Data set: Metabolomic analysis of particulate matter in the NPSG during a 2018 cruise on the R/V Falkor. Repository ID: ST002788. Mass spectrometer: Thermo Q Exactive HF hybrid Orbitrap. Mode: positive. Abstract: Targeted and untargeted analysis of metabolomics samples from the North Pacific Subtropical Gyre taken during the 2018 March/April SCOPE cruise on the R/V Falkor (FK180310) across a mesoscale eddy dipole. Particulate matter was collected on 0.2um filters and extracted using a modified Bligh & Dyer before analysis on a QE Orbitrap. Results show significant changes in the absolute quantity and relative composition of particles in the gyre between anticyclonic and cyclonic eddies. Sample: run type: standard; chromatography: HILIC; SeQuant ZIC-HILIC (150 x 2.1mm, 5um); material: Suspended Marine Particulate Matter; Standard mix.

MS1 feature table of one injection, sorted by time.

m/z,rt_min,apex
102.055,0.09,7.5e4
96.056,0.12,2.9e5
86.061,0.12,2.4e5
80.050,0.12,2.1e5
99.081,0.12,1.6e5
93.022,0.12,1.3e5
138.969,0.12,1.1e5
72.045,0.12,1.1e5
290.853,0.13,3.0e5
125.108,0.13,2.9e5
117.066,0.13,2.9e5
193.109,0.13,2.9e5
153.077,0.13,2.7e5
89.035,0.13,2.4e5
330.846,0.13,2.4e5
218.140,0.13,2.3e5
111.067,0.13,2.2e5
153.102,0.13,2.2e5
102.092,0.13,2.2e5
127.062,0.13,2.1e5
155.118,0.13,2.1e5
69.045,0.13,2.0e5
155.082,0.13,1.8e5
138.077,0.13,1.8e5
148.087,0.13,1.8e5
220.119,0.13,1.7e5
189.114,0.13,1.7e5
70.066,0.13,1.6e5
205.108,0.13,1.6e5
134.071,0.13,1.6e5
175.098,0.13,1.4e5
156.077,0.13,1.4e5
141.066,0.13,1.4e5
164.082,0.13,1.4e5
135.067,0.13,1.4e5
137.071,0.13,1.3e5
103.051,0.13,1.3e5
96.081,0.13,1.2e5
232.119,0.13,1.2e5
162.103,0.13,1.1e5
